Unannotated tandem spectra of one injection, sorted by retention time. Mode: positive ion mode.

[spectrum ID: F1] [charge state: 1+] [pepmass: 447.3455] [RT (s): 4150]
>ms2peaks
429.3654, int 0.05;
307.1393, int 0.37;
289.0321, int 1.00;
148.9175, int 0.09;
141.0165, int 0.84;
99.0386, int 0.22;
85.0254, int 0.27

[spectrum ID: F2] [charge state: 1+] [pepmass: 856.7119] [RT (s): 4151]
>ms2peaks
839.8380, int 0.29;
839.0108, int 0.10;
837.9315, int 0.04;
611.5818, int 0.06;
597.5822, int 0.06;
535.5432, int 0.18;
509.6006, int 0.10;
183.9903, int 1.00

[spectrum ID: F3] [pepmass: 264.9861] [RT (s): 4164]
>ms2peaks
264.9871, int 0.45;
224.9790, int 0.06;
223.9783, int 0.34;
222.9769, int 1.00;
221.9930, int 0.06

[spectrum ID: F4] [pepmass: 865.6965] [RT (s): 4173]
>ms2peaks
865.7008, int 1.00;
834.6772, int 0.02;
806.6373, int 0.04;
682.6483, int 0.03;
199.0856, int 0.03;
198.0845, int 0.13;
197.0811, int 0.32

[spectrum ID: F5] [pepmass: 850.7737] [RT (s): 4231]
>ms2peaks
833.8621, int 0.34;
605.6239, int 0.36;
604.6401, int 0.29;
579.6127, int 0.43;
578.6370, int 0.37;
577.6144, int 0.47;
576.6144, int 0.32;
551.5728, int 1.00;
550.6185, int 0.99;
549.6146, int 0.29

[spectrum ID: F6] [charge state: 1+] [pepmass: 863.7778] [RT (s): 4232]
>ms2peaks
769.5209, int 0.51;
551.6970, int 0.49;
551.4809, int 1.00;
493.0391, int 0.49;
375.2430, int 0.51;
313.2764, int 0.88;
313.2499, int 0.69;
287.2386, int 0.93;
197.0809, int 0.67;
95.0856, int 0.77

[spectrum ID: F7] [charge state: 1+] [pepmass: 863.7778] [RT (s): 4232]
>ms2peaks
846.8822, int 0.87;
845.9088, int 0.74;
845.2933, int 0.41;
589.6384, int 0.46;
578.7366, int 0.33;
569.6104, int 0.36;
551.4722, int 1.00;
533.6122, int 0.71;
507.5923, int 0.34;
313.2835, int 0.61

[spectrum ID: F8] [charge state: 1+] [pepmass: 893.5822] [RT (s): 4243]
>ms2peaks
876.8223, int 0.06;
876.0319, int 0.11;
875.0263, int 0.07;
834.8806, int 0.05;
833.6231, int 0.07;
637.5963, int 0.08;
519.5768, int 1.00;
501.5931, int 0.72;
340.0730, int 0.10

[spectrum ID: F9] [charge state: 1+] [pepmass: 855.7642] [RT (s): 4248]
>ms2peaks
838.8867, int 0.32;
600.5442, int 0.18;
599.5433, int 0.32;
598.5640, int 1.00;
597.5513, int 0.43;
573.5406, int 0.15;
572.5936, int 0.28;
571.5136, int 0.14;
510.5450, int 0.47;
509.5341, int 0.31

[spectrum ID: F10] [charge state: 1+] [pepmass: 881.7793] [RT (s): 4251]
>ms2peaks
864.8232, int 0.34;
625.6107, int 0.48;
624.6265, int 1.00;
623.6041, int 0.32;
601.6100, int 0.24;
600.6059, int 0.43;
599.5795, int 0.49;
598.6028, int 0.77;
597.6014, int 0.35;
536.6769, int 0.32

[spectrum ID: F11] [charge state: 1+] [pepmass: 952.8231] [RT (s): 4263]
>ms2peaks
935.8779, int 1.00;
935.0881, int 0.14;
653.6389, int 0.59;
652.6627, int 0.10;
651.6561, int 0.13;
650.6559, int 0.11;
607.6264, int 0.62;
606.6875, int 0.88;
605.7479, int 0.39;
603.6746, int 0.32

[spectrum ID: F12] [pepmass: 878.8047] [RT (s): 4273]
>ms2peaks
861.8842, int 0.05;
860.9391, int 0.07;
606.4089, int 0.06;
605.4777, int 0.29;
604.7759, int 0.54;
604.0308, int 0.41;
579.3239, int 1.00;
578.2213, int 0.54

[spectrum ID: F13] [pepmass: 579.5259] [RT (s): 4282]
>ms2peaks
504.6005, int 0.20;
322.3285, int 0.21;
314.3208, int 0.18;
267.2604, int 0.20;
266.2618, int 1.00;
265.2827, int 0.97;
248.2447, int 0.23;
247.2619, int 0.23;
240.2578, int 0.41;
239.2661, int 0.59

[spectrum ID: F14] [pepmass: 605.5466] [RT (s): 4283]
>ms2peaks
605.5472, int 1.00;
266.2564, int 0.05;
265.2531, int 0.10;
135.1171, int 0.06;
123.1170, int 0.04;
121.1014, int 0.05;
111.1169, int 0.03;
109.1012, int 0.08;
97.1011, int 0.06;
95.0855, int 0.10

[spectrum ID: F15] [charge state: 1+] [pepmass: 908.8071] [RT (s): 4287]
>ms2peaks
891.8461, int 0.47;
651.6265, int 0.36;
627.6284, int 0.09;
626.6104, int 0.39;
625.6313, int 0.87;
624.7409, int 0.06;
623.5734, int 0.10;
609.5601, int 0.13;
603.6193, int 0.06;
563.6073, int 1.00

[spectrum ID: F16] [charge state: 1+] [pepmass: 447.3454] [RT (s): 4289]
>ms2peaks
429.3997, int 0.06;
307.1572, int 0.38;
289.0812, int 1.00;
148.9444, int 0.08;
141.0514, int 0.85;
99.0585, int 0.23;
85.0480, int 0.26

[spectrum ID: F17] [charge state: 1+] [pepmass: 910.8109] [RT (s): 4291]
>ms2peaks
893.9052, int 0.93;
893.1083, int 0.31;
653.6536, int 0.59;
652.6278, int 0.43;
627.6431, int 1.00;
626.6416, int 0.90;
625.6353, int 0.58;
565.6392, int 0.79;
564.6329, int 0.92;
563.6279, int 0.33

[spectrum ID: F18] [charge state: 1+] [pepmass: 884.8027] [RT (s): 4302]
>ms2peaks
868.8508, int 1.00;
626.6529, int 0.07;
612.6753, int 0.21;
611.6747, int 0.09;
564.6711, int 0.06;
538.6486, int 0.41;
537.6498, int 0.27

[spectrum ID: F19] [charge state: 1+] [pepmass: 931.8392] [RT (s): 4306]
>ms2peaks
914.9257, int 1.00;
914.0361, int 0.15;
658.6879, int 0.15;
657.6759, int 0.15;
630.6625, int 0.22;
629.6628, int 0.26;
628.6897, int 0.11;
582.6696, int 0.12;
581.6403, int 0.18;
580.6356, int 0.12

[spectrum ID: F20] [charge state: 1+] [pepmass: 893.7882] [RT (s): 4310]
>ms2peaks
875.9039, int 0.12;
653.6718, int 0.17;
651.6229, int 0.27;
611.6211, int 0.48;
594.6596, int 0.08;
593.6513, int 0.12;
592.6607, int 0.08;
591.6375, int 0.07;
563.6335, int 1.00;
313.2620, int 0.16

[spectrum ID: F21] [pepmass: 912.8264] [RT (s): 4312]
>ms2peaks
895.9252, int 1.00;
895.0273, int 0.28;
655.6763, int 0.17;
629.7344, int 0.27;
628.6697, int 0.35;
627.6370, int 0.31;
613.6484, int 0.12;
579.6917, int 0.12;
565.6479, int 0.25;
564.6632, int 0.27

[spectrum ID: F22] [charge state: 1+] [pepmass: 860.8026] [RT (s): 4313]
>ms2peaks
267.2693, int 0.07;
186.0781, int 0.06;
185.0773, int 0.17;
184.0735, int 1.00

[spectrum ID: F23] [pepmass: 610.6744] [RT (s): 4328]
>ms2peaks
592.8058, int 0.06;
591.8022, int 1.00

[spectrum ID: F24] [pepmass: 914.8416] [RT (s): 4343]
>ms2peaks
897.9356, int 1.00;
897.1004, int 0.09;
655.6862, int 0.04;
641.6743, int 0.08;
640.6564, int 0.07;
613.6561, int 0.08;
612.6516, int 0.08;
567.6524, int 0.27;
566.6573, int 0.29;
565.6849, int 0.13

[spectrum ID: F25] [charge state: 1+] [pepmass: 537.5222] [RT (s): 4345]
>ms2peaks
297.2175, int 0.43;
281.1978, int 1.00;
263.2512, int 0.40;
239.1546, int 0.18;
225.1729, int 0.41;
169.1111, int 0.21;
155.0260, int 0.19;
140.9727, int 0.24;
127.0018, int 0.14;
99.1274, int 0.16

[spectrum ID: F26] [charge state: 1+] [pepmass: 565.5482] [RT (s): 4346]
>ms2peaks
309.3565, int 0.34;
308.3301, int 1.00;
307.3029, int 0.73;
297.3008, int 0.19;
290.3196, int 0.51;
289.2757, int 0.40;
282.2795, int 0.29;
281.2556, int 0.50;
225.2119, int 0.20;
137.0430, int 0.17

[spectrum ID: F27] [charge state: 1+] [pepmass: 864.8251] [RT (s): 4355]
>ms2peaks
847.9343, int 0.53;
846.8719, int 0.16;
593.7252, int 0.15;
591.6888, int 1.00;
590.6901, int 0.33;
579.6250, int 0.15;
577.6089, int 0.34;
565.6450, int 0.81;
564.6797, int 0.47;
563.6356, int 0.36

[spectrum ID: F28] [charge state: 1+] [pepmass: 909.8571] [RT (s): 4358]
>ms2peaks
892.9014, int 0.13;
636.6439, int 0.19;
635.6674, int 0.18;
610.6318, int 0.26;
609.6599, int 0.37;
608.6552, int 0.91;
607.6727, int 1.00;
606.6789, int 0.48;
580.6210, int 0.18;
579.6146, int 0.20

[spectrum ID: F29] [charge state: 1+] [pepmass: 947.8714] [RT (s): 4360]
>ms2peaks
930.9965, int 0.79;
930.0466, int 0.89;
660.7721, int 0.67;
659.7982, int 0.33;
648.7167, int 0.59;
647.7401, int 0.52;
620.7512, int 0.58;
619.7050, int 1.00;
592.5928, int 0.52;
591.6486, int 0.38

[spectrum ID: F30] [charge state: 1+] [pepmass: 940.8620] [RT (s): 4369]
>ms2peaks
855.7792, int 1.00;
808.5575, int 0.39;
686.2359, int 0.42;
655.5529, int 0.57;
468.9427, int 0.40;
440.3000, int 0.47;
344.8290, int 0.48;
340.7992, int 0.40;
227.7400, int 0.39;
95.0858, int 0.39

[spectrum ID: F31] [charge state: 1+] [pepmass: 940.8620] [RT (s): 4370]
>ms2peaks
923.8812, int 1.00;
683.7339, int 0.05;
655.6395, int 0.10;
654.6614, int 0.06;
653.6369, int 0.07;
641.6821, int 0.13;
595.6614, int 0.26;
594.6809, int 0.32;
593.7079, int 0.10;
591.6472, int 0.38

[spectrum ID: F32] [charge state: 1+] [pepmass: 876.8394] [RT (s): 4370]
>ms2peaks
859.8627, int 0.17;
605.6493, int 0.06;
603.6265, int 0.51;
577.5926, int 1.00;
575.6337, int 0.07

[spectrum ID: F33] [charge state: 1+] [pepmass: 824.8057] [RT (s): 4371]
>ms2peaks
806.8488, int 0.06;
579.5314, int 0.14;
565.5163, int 0.08;
551.5029, int 1.00;
537.4797, int 0.06;
523.4698, int 0.11;
239.2363, int 0.12;
184.0736, int 0.56;
175.1121, int 0.12;
123.1162, int 0.06

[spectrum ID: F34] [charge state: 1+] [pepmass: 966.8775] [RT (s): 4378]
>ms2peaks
949.9659, int 1.00;
693.7374, int 0.07;
667.7116, int 0.12;
639.7246, int 0.07;
619.7187, int 0.65;
611.6570, int 0.05

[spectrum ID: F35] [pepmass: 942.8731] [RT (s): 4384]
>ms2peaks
925.9305, int 1.00;
925.2101, int 0.17;
669.6975, int 0.07;
655.6316, int 0.05;
643.6873, int 0.06;
641.6570, int 0.08;
640.6178, int 0.07;
595.6585, int 0.32;
594.6465, int 0.30;
593.6825, int 0.09

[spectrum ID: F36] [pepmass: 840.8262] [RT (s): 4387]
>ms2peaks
824.0228, int 0.38;
823.0731, int 1.00;
822.3983, int 0.19;
780.7646, int 0.23;
581.8859, int 0.11;
567.6790, int 0.32;
566.7478, int 0.45;
565.9611, int 0.11;
553.7427, int 0.13;
537.7203, int 0.11

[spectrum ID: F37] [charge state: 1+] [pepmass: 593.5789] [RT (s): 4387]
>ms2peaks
575.7021, int 0.20;
325.3177, int 0.23;
309.3503, int 1.00;
308.3446, int 0.35;
307.3351, int 0.27;
291.3476, int 0.33;
281.3129, int 0.27;
183.2206, int 0.24;
169.1584, int 0.31;
155.0977, int 0.23

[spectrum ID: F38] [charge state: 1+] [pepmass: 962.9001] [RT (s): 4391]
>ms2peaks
945.9324, int 0.42;
689.7078, int 0.49;
688.6957, int 0.57;
663.6807, int 0.72;
662.7047, int 1.00;
661.7287, int 0.58;
660.7094, int 0.35;
579.5940, int 0.45;
578.6154, int 0.71;
577.6387, int 0.34

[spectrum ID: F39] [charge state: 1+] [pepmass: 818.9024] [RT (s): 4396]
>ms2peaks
818.9071, int 1.00;
801.9020, int 0.03;
800.8981, int 0.04;
591.6642, int 0.01;
590.6611, int 0.03;
563.6333, int 0.03;
562.6296, int 0.08;
534.5983, int 0.03;
507.5700, int 0.01;
506.5671, int 0.03

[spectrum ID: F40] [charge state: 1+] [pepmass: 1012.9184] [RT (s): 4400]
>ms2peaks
995.9903, int 1.00;
977.9911, int 0.12;
715.7216, int 0.16;
713.7511, int 0.50;
711.7264, int 0.35;
689.7518, int 0.27;
687.7236, int 0.12;
685.7704, int 0.09;
629.6338, int 0.31;
601.6058, int 0.17

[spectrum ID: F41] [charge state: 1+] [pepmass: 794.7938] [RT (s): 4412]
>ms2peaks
507.5605, int 0.49;
479.5003, int 1.00;
465.4990, int 0.26;
451.4917, int 0.79;
437.4577, int 0.31;
423.4426, int 0.60;
409.4430, int 0.56;
381.3685, int 0.60;
353.3582, int 0.64;
325.3010, int 0.33

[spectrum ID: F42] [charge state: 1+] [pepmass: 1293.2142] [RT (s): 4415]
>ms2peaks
1285.7316, int 0.07;
1277.1952, int 0.15;
1276.4075, int 1.00;
1259.5474, int 0.07;
1258.2903, int 0.14;
1249.4924, int 0.07;
1234.4102, int 0.25;
1162.3174, int 0.06;
1094.3287, int 0.06;
666.5797, int 0.10

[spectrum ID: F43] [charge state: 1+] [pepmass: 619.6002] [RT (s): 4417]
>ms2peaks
601.5250, int 0.11;
391.4352, int 0.35;
363.3868, int 1.00;
345.3660, int 0.60;
307.3215, int 0.09;
281.2778, int 0.11;
265.2304, int 0.09;
247.2914, int 0.13;
233.1594, int 0.10;
135.0058, int 0.10

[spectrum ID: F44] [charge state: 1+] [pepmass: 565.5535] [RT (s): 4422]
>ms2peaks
548.4797, int 0.49;
547.5330, int 0.85;
546.8957, int 0.24;
309.3416, int 1.00;
297.3133, int 0.38;
291.2720, int 0.23;
281.2880, int 0.66;
253.2930, int 0.29;
183.1350, int 0.25;
155.1629, int 0.22

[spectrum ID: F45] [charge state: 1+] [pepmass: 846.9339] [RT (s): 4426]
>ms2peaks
846.9365, int 1.00;
830.9351, int 0.01;
829.9317, int 0.02;
828.9290, int 0.04;
594.6559, int 0.01;
591.6637, int 0.03;
590.6606, int 0.08;
562.6290, int 0.01;
535.6015, int 0.02;
534.5979, int 0.04

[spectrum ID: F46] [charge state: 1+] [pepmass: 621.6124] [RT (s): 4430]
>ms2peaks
604.4981, int 0.48;
603.4783, int 1.00;
585.5111, int 0.13;
565.3511, int 0.22;
563.4212, int 0.12;
562.4973, int 0.14;
561.5023, int 0.26;
427.1720, int 0.33;
365.3420, int 0.15;
297.2881, int 0.12

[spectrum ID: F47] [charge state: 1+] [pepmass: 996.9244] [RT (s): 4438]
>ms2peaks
745.5120, int 1.00;
729.5319, int 0.20;
668.8141, int 0.16;
630.4879, int 0.17;
493.2325, int 0.24;
474.3361, int 0.18;
425.4543, int 0.16;
384.0270, int 0.16;
342.6697, int 0.15;
340.2468, int 0.14

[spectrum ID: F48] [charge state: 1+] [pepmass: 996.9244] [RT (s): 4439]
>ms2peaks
980.0045, int 1.00;
979.1291, int 0.78;
939.0339, int 0.21;
936.9656, int 0.14;
912.0598, int 0.47;
723.8477, int 0.18;
651.7595, int 0.27;
650.7911, int 0.20;
649.7061, int 0.19;
647.6978, int 0.29

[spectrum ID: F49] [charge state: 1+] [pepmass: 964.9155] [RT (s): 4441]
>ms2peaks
947.9135, int 0.31;
691.7504, int 1.00;
690.7914, int 0.43;
677.8229, int 0.36;
665.7432, int 0.61;
664.7703, int 0.49;
663.7608, int 0.39;
579.5948, int 0.59;
578.6176, int 0.49;
577.6007, int 0.23

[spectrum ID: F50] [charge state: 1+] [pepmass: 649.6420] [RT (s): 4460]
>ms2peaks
632.6752, int 0.47;
631.6126, int 1.00;
593.3492, int 0.56;
591.5804, int 0.19;
589.5102, int 0.25;
393.4066, int 0.36;
392.4846, int 0.17;
297.3719, int 0.15;
253.1776, int 0.16;
239.1967, int 0.20

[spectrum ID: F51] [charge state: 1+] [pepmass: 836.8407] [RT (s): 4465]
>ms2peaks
769.4146, int 0.11;
684.7288, int 0.09;
565.5209, int 0.18;
563.5024, int 0.35;
537.4935, int 0.18;
427.6548, int 0.09;
424.9927, int 0.10;
277.9327, int 0.10;
184.0734, int 1.00;
137.1342, int 0.10

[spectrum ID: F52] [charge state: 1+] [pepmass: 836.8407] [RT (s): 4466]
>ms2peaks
535.6469, int 0.27;
521.7391, int 0.20;
507.6150, int 0.85;
493.6711, int 0.20;
479.5855, int 1.00;
451.5400, int 0.96;
423.4802, int 0.65;
395.4478, int 0.51;
367.3815, int 0.54;
339.3339, int 0.20

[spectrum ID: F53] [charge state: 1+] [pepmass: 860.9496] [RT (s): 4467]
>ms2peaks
860.9578, int 0.19;
186.0784, int 0.05;
185.0773, int 0.24;
184.0735, int 1.00

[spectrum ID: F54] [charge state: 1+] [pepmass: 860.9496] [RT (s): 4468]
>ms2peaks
860.9554, int 0.57;
844.0103, int 1.00;
843.1714, int 0.40;
842.1825, int 0.10;
802.8629, int 0.04;
800.6754, int 0.06;
589.7288, int 0.05;
183.9772, int 0.10

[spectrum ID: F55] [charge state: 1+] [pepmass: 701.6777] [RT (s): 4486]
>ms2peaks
684.6390, int 0.31;
683.7454, int 0.59;
682.9302, int 0.11;
643.6631, int 0.20;
642.7684, int 0.09;
641.7301, int 0.20;
419.4756, int 1.00;
401.4656, int 0.56;
391.3961, int 0.62;
293.3524, int 0.10

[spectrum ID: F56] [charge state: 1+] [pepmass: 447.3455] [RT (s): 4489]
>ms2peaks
429.4224, int 0.06;
307.1985, int 0.40;
289.0919, int 1.00;
148.9638, int 0.08;
141.0880, int 0.82;
99.0574, int 0.22;
85.0763, int 0.27

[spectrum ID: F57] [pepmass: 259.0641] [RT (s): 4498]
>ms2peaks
242.1657, int 0.52;
241.1288, int 1.00;
217.1797, int 0.53;
213.1129, int 0.07;
201.1902, int 0.08;
199.2065, int 0.38;
198.1927, int 0.10;
161.1589, int 0.07;
147.0865, int 0.11;
121.0987, int 0.09

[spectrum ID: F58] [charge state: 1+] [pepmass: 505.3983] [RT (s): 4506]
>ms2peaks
496.9541, int 0.25;
488.5222, int 0.41;
487.4958, int 1.00;
486.8229, int 0.15;
469.3449, int 0.11;
461.4666, int 0.07;
447.2618, int 0.22;
446.2119, int 0.07;
445.3080, int 0.25;
417.4056, int 0.07

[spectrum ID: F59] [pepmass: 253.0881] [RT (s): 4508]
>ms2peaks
236.1731, int 0.09;
235.1449, int 0.75;
217.1477, int 0.13;
210.9916, int 1.00;
207.1762, int 0.09;
196.1381, int 0.25;
194.9805, int 0.38;
192.9695, int 0.48;
138.1485, int 0.09;
59.0151, int 0.11

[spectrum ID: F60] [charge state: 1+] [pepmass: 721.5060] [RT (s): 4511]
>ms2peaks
493.2497, int 0.05;
377.8114, int 0.05;
190.0122, int 0.05;
189.0738, int 0.06;
185.0773, int 0.11;
184.0735, int 1.00;
181.9239, int 0.05;
133.8501, int 0.05;
120.9020, int 0.06;
97.0872, int 0.05

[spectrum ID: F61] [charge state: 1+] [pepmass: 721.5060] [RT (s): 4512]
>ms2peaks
704.6588, int 0.53;
703.6785, int 1.00;
702.6881, int 0.18;
685.6905, int 0.20;
679.5618, int 0.13;
663.5859, int 0.18;
661.4623, int 0.59;
636.3450, int 0.12;
591.4592, int 0.18;
184.0836, int 0.12

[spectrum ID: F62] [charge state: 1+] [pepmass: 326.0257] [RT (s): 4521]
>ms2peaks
309.3204, int 0.15;
308.2339, int 0.64;
307.2401, int 0.46;
290.2221, int 0.08;
284.1411, int 0.12;
268.1541, int 0.07;
267.1432, int 0.38;
266.0249, int 1.00;
265.1376, int 0.19;
251.2032, int 0.06

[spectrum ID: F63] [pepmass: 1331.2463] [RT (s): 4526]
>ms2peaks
1314.1808, int 1.00;
1312.7080, int 0.06;
1232.2975, int 0.06;
1164.3397, int 0.06;
1090.0806, int 0.07;
891.9182, int 0.06;
681.6949, int 0.05;
653.8336, int 0.06;
463.3744, int 0.06;
409.4026, int 0.06

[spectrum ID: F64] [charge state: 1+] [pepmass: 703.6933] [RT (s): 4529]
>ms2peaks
686.7021, int 0.57;
685.6849, int 1.00;
644.5268, int 0.19;
643.3988, int 0.40;
615.5416, int 0.14;
391.4118, int 0.14;
365.2911, int 0.37;
364.3540, int 0.45;
340.3955, int 0.14;
184.0190, int 0.47

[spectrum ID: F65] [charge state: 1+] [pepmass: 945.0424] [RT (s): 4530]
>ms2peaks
928.0363, int 1.00;
927.0511, int 0.39;
926.0493, int 0.05;
886.8468, int 0.04;
885.0049, int 0.09;
883.9224, int 0.04;
782.6408, int 0.05;
370.4478, int 0.07

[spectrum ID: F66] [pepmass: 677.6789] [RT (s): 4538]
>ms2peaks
661.5198, int 0.39;
660.6818, int 0.54;
659.6476, int 1.00;
641.6621, int 0.16;
621.5015, int 0.11;
619.4254, int 0.24;
617.5420, int 0.31;
603.4830, int 0.12;
477.4392, int 0.09;
351.2109, int 0.09

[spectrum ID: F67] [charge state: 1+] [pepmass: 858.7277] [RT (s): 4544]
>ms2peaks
841.6559, int 0.05;
840.7526, int 0.26;
822.8145, int 0.06;
798.9053, int 0.09;
183.9824, int 1.00

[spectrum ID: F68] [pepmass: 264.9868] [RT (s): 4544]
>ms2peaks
264.9868, int 0.44;
247.9721, int 0.04;
247.2423, int 0.05;
241.9881, int 0.04;
224.9792, int 0.13;
223.9783, int 0.43;
222.9769, int 1.00;
221.9928, int 0.16

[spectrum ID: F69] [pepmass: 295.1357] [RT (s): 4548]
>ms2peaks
278.2049, int 0.13;
277.1981, int 1.00;
259.1930, int 0.08;
253.1779, int 0.08;
249.2623, int 0.08;
237.0749, int 0.20;
235.1847, int 0.17;
221.1131, int 0.09;
207.1204, int 0.06;
179.0843, int 0.08

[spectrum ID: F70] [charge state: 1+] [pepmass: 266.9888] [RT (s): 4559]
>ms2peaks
249.1516, int 1.00;
248.2061, int 0.29;
231.2047, int 0.12;
225.0959, int 0.09;
221.1542, int 0.08;
209.0645, int 0.19;
207.0499, int 0.21;
203.1599, int 0.09;
169.0876, int 0.29;
123.0445, int 0.15

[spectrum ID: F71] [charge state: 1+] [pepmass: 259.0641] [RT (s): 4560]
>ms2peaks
242.1133, int 0.35;
241.2099, int 1.00;
231.1277, int 0.19;
217.1100, int 0.85;
215.0742, int 0.18;
203.1516, int 0.21;
199.0719, int 0.38;
185.1264, int 0.10;
175.1838, int 0.11;
157.0101, int 0.29

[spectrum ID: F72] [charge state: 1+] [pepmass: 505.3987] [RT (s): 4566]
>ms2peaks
497.5506, int 0.12;
496.7989, int 0.17;
488.4008, int 0.28;
487.4482, int 1.00;
469.2969, int 0.07;
447.4073, int 0.17;
445.4326, int 0.25;
443.4595, int 0.07;
429.4038, int 0.06;
417.4525, int 0.08

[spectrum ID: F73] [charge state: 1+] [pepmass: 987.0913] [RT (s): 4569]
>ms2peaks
987.0837, int 1.00;
969.9833, int 0.57;
968.8896, int 0.34;
944.0801, int 0.04;
928.9974, int 0.05;
928.0235, int 0.06;
926.8003, int 0.08;
925.0432, int 0.06;
902.9202, int 0.04;
687.7868, int 0.08

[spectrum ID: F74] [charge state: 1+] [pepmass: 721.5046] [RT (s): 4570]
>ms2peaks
604.9084, int 0.07;
575.3646, int 0.07;
493.2513, int 0.10;
415.4765, int 0.06;
408.2768, int 0.07;
357.3918, int 0.40;
356.3891, int 0.69;
339.3857, int 0.07;
338.3756, int 0.10;
184.0733, int 1.00

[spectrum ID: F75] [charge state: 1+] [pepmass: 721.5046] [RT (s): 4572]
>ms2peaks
704.6820, int 0.08;
703.7780, int 0.19;
702.7120, int 0.05;
663.4877, int 0.05;
661.6043, int 0.08;
357.4349, int 0.63;
356.4220, int 1.00;
184.0074, int 0.04

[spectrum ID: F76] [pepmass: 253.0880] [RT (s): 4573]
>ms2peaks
236.2753, int 0.24;
235.1732, int 0.79;
217.2282, int 0.11;
211.0202, int 1.00;
207.1029, int 0.09;
196.1435, int 0.21;
195.0090, int 0.31;
192.9801, int 0.59;
178.1631, int 0.07;
59.0429, int 0.11

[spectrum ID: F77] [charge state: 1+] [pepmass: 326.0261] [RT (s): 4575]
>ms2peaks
266.9897, int 1.00;
266.0062, int 0.39;
224.9792, int 0.66;
223.9784, int 0.13;
222.9940, int 0.08

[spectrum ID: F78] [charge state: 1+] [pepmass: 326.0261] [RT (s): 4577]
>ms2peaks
309.3121, int 0.25;
308.2695, int 0.70;
307.2655, int 0.51;
290.2814, int 0.06;
289.3073, int 0.08;
283.3329, int 0.10;
268.1905, int 0.11;
267.0060, int 0.41;
265.8863, int 1.00;
263.2833, int 0.08

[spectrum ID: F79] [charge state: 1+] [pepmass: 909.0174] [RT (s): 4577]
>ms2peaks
850.9574, int 0.14;
764.8543, int 0.07;
674.9492, int 0.28;
656.9432, int 0.08;
627.5328, int 0.06;
607.5585, int 0.09;
400.9972, int 0.23;
398.9965, int 0.06;
226.9919, int 0.05;
184.0734, int 1.00

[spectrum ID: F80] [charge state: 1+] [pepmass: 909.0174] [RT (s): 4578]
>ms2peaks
909.0275, int 0.78;
891.8647, int 0.20;
891.0221, int 0.17;
851.1307, int 1.00;
849.9272, int 0.15;
848.9769, int 0.08;
824.7748, int 0.12;
635.8085, int 0.08;
627.7139, int 0.10;
607.7501, int 0.18

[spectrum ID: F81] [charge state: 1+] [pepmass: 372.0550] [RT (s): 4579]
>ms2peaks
354.2979, int 0.05;
315.0854, int 0.12;
314.0659, int 1.00

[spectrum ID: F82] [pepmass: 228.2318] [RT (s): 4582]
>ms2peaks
211.1631, int 0.51;
210.2390, int 1.00;
193.1881, int 0.17;
192.2198, int 0.12;
187.0617, int 0.12;
186.0900, int 0.25;
170.0640, int 0.34;
169.1204, int 0.24;
168.0989, int 0.32;
128.1011, int 0.57

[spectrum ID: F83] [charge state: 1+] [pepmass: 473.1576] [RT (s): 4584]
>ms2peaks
417.2202, int 0.77;
361.1573, int 0.47;
305.0955, int 0.08;
267.1197, int 0.05;
237.0834, int 0.38;
195.0364, int 1.00;
116.9681, int 0.18;
103.0753, int 0.08

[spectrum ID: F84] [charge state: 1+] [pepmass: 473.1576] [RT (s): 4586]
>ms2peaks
456.3803, int 0.09;
455.4244, int 0.28;
454.3948, int 0.07;
417.2737, int 0.61;
415.3985, int 0.05;
413.2986, int 0.09;
388.1892, int 0.04;
237.0394, int 1.00;
195.0142, int 0.08

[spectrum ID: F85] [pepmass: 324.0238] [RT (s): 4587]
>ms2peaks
307.2279, int 0.32;
306.2372, int 1.00;
305.2636, int 0.78;
288.2493, int 0.10;
278.2229, int 0.14;
266.0944, int 0.23;
265.0595, int 0.54;
263.8905, int 0.81;
236.1065, int 0.11;
179.0189, int 0.12

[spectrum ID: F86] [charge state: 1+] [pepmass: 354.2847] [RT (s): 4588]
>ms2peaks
337.2312, int 0.36;
336.2976, int 0.23;
293.9552, int 0.06;
175.0700, int 0.47;
102.9790, int 1.00

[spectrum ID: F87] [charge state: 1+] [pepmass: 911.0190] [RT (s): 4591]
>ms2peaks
893.8721, int 0.21;
892.7452, int 0.24;
853.9197, int 0.07;
852.9249, int 1.00;
851.3447, int 0.14;
850.2736, int 0.07;
825.8984, int 0.14;
823.7300, int 0.05;
628.6804, int 0.06;
627.6164, int 0.12

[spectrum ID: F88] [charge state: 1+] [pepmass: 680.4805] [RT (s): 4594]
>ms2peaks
663.6339, int 0.64;
662.7675, int 1.00;
662.0873, int 0.22;
650.1926, int 0.14;
624.4558, int 0.35;
622.4451, int 0.20;
621.4590, int 0.16;
620.5038, int 0.16;
595.4070, int 0.26;
568.3745, int 0.14

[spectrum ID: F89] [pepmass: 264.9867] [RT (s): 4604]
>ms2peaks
264.9867, int 0.68;
247.9719, int 0.06;
247.2422, int 0.05;
224.9792, int 0.09;
223.9784, int 0.40;
222.9769, int 1.00;
221.9927, int 0.15

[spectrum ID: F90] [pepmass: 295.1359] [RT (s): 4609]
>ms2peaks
278.2304, int 0.09;
277.1864, int 1.00;
259.2149, int 0.07;
253.1276, int 0.08;
249.1220, int 0.07;
237.0832, int 0.38;
235.1070, int 0.18;
207.2034, int 0.06;
179.0832, int 0.10;
137.1060, int 0.08

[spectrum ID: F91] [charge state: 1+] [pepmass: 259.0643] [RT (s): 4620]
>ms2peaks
242.2486, int 0.27;
241.2675, int 0.78;
240.1541, int 0.14;
223.1399, int 0.17;
216.9973, int 1.00;
216.1549, int 0.19;
203.1137, int 0.13;
198.9997, int 0.32;
177.1732, int 0.09;
156.9117, int 0.19

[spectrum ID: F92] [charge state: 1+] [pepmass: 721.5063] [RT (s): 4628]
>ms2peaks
549.6137, int 0.16;
548.6120, int 0.31;
521.5861, int 0.23;
520.5817, int 0.50;
338.3766, int 0.11;
310.3466, int 0.26;
282.3157, int 0.31;
254.2841, int 0.16;
185.0765, int 0.12;
184.0735, int 1.00

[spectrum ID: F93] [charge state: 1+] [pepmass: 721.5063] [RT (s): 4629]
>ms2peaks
704.5645, int 0.20;
703.5361, int 1.00;
661.6245, int 0.53;
590.7845, int 0.19;
566.6245, int 0.21;
550.9160, int 0.21;
549.6801, int 0.17;
548.8226, int 0.36;
521.6505, int 0.24;
520.6887, int 0.42

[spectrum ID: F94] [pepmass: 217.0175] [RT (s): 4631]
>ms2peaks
199.0751, int 0.51;
175.0502, int 0.13;
173.1085, int 0.37;
157.9887, int 0.08;
157.0211, int 1.00;
156.0164, int 0.05;
155.0589, int 0.29;
115.1535, int 0.10;
59.0226, int 0.18

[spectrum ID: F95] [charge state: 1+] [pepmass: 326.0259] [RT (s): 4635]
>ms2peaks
266.9897, int 1.00;
266.0060, int 0.41;
224.9792, int 0.32;
223.9784, int 0.07;
222.9941, int 0.04

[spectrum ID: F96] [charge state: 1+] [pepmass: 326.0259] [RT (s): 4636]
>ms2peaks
309.1906, int 0.15;
308.2879, int 0.60;
307.2818, int 0.43;
290.3230, int 0.07;
283.2957, int 0.07;
268.2077, int 0.16;
267.0413, int 0.34;
266.0394, int 1.00;
265.2028, int 0.13;
263.2659, int 0.05

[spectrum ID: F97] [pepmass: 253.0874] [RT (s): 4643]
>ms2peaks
236.1251, int 0.18;
235.1550, int 0.88;
217.1464, int 0.08;
210.9820, int 1.00;
207.0956, int 0.05;
196.1199, int 0.32;
194.9975, int 0.21;
192.9211, int 0.62;
168.9104, int 0.14;
138.0771, int 0.10

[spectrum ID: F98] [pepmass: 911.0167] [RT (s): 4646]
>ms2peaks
893.9501, int 0.20;
893.0063, int 0.17;
853.7538, int 0.10;
852.9979, int 1.00;
851.8168, int 0.14;
850.7521, int 0.05;
826.6754, int 0.07;
825.7574, int 0.14;
628.7216, int 0.06;
627.5754, int 0.12

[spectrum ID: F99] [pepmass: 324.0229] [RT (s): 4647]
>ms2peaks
264.9873, int 1.00;
264.0035, int 0.43;
222.9770, int 0.30

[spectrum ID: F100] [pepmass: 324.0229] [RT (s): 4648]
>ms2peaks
307.2656, int 0.28;
306.2711, int 1.00;
305.3469, int 0.70;
282.2526, int 0.18;
266.1381, int 0.23;
265.0839, int 0.47;
264.1249, int 0.59;
263.2133, int 0.20;
239.1079, int 0.13;
179.1321, int 0.12

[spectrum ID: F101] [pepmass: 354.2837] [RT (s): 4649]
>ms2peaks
337.2558, int 0.33;
336.3222, int 0.23;
296.1361, int 0.06;
295.1780, int 0.06;
294.2536, int 0.09;
175.0378, int 0.59;
103.0125, int 1.00

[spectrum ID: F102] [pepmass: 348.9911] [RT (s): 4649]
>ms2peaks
331.2558, int 0.51;
288.9808, int 0.74;
249.9769, int 0.38;
184.9869, int 0.55;
179.0263, int 0.41;
173.9731, int 0.36;
149.0904, int 0.36;
123.1171, int 0.72;
123.0802, int 0.61;
109.1011, int 1.00

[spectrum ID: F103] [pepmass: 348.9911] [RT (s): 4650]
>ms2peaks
332.2319, int 0.11;
331.2303, int 1.00;
307.1442, int 0.13;
306.2823, int 0.13;
305.3242, int 0.13;
291.1480, int 0.27;
289.0130, int 0.30;
261.1966, int 0.11;
193.0807, int 0.09;
179.0735, int 0.14

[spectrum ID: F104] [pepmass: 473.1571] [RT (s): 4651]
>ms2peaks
417.2196, int 0.94;
361.1578, int 0.33;
296.9375, int 0.04;
267.1204, int 0.05;
237.0835, int 0.53;
195.0363, int 1.00;
116.9680, int 0.11;
103.0754, int 0.09;
100.1116, int 0.04

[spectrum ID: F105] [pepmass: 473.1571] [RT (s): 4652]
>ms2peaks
456.4437, int 0.06;
455.4419, int 0.22;
417.2617, int 0.51;
415.2569, int 0.11;
414.4597, int 0.06;
413.2821, int 0.13;
391.2596, int 0.05;
388.3006, int 0.04;
237.0406, int 1.00;
195.0556, int 0.08

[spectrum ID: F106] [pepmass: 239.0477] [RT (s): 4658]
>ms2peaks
197.0410, int 0.47;
196.0398, int 1.00;
195.0363, int 0.44;
182.1543, int 0.18;
180.9951, int 0.34;
179.0271, int 0.45;
162.0007, int 0.27;
138.0006, int 0.62;
117.9713, int 0.35;
116.9681, int 0.85

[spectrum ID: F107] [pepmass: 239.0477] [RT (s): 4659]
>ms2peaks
222.1183, int 0.10;
221.1518, int 0.43;
196.9961, int 0.51;
196.0238, int 0.77;
195.0167, int 0.38;
182.1010, int 0.13;
181.0355, int 0.07;
178.9774, int 1.00;
178.1354, int 0.07;
133.0488, int 0.05

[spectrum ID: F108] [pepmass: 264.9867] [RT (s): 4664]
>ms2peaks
264.9868, int 0.76;
247.2421, int 0.05;
224.9790, int 0.06;
223.9782, int 0.32;
222.9768, int 1.00;
221.9926, int 0.11

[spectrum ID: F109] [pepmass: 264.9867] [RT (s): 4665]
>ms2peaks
248.0200, int 0.08;
247.1831, int 1.00;
229.2584, int 0.08;
223.0396, int 0.07;
207.0263, int 0.15;
205.1194, int 0.12;
177.0349, int 0.08;
163.0529, int 0.07;
149.0879, int 0.06;
137.0980, int 0.06

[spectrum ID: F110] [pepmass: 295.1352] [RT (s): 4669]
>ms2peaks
278.1345, int 0.18;
277.2080, int 1.00;
259.3206, int 0.11;
249.2417, int 0.09;
237.2318, int 0.32;
235.1131, int 0.27;
221.2072, int 0.13;
207.2643, int 0.11;
179.1059, int 0.17;
123.0839, int 0.12

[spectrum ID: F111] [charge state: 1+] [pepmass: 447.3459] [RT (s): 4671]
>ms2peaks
307.2006, int 0.37;
289.1169, int 1.00;
148.9723, int 0.08;
141.0518, int 0.81;
99.0515, int 0.21;
85.0869, int 0.28

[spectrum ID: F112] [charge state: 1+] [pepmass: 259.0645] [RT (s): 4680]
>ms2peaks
242.1807, int 0.45;
241.1653, int 1.00;
240.2463, int 0.18;
217.0402, int 1.00;
215.0713, int 0.21;
201.2570, int 0.18;
199.1715, int 0.33;
189.1706, int 0.17;
185.1300, int 0.16;
159.1826, int 0.27

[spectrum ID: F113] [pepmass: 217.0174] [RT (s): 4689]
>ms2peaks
200.2260, int 0.04;
199.1825, int 0.36;
175.9830, int 0.06;
175.0691, int 0.10;
174.1547, int 0.04;
173.1133, int 0.37;
158.0480, int 0.07;
157.0483, int 1.00;
155.0863, int 0.20;
115.1392, int 0.08

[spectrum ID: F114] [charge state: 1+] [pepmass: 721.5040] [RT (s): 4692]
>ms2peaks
704.6481, int 0.36;
703.6619, int 1.00;
702.7358, int 0.20;
685.7989, int 0.26;
663.3218, int 0.30;
662.4855, int 0.22;
661.4626, int 0.47;
636.2715, int 0.22;
595.0040, int 0.22;
184.0185, int 0.24

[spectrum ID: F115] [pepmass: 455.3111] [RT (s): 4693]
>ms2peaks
438.3980, int 0.33;
437.4104, int 1.00;
397.2398, int 0.42;
396.2733, int 0.21;
395.1750, int 0.63;
381.1698, int 0.28;
372.9774, int 0.27;
371.1118, int 0.37;
370.2142, int 0.20;
315.2219, int 0.27

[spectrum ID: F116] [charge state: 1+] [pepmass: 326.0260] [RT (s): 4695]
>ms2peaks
267.9934, int 0.08;
267.0099, int 0.31;
266.9863, int 1.00;
266.0062, int 0.13;
249.9745, int 0.15;
233.0368, int 0.05;
224.9793, int 0.60;
223.9949, int 0.35;
98.9841, int 0.12

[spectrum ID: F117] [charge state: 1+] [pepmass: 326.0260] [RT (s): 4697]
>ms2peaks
309.2438, int 0.29;
308.2236, int 0.08;
269.0582, int 0.08;
266.9884, int 1.00;
266.0829, int 0.07;
253.1596, int 0.07;
250.9827, int 0.25;
197.1033, int 0.07;
183.1206, int 0.06;
136.9739, int 0.06

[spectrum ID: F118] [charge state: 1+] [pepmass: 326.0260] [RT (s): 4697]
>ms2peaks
266.9896, int 1.00;
266.0060, int 0.43;
224.9791, int 0.31;
223.9785, int 0.08;
222.9939, int 0.04

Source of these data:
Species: Homo sapiens
Mass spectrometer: LTQ Orbitrap Velos
Time: 24 hours
Treatment: MERS-CoV expressing RFP infection
Material: Calu-3 2B4 cells
Method: lipidomics, positive mode
Data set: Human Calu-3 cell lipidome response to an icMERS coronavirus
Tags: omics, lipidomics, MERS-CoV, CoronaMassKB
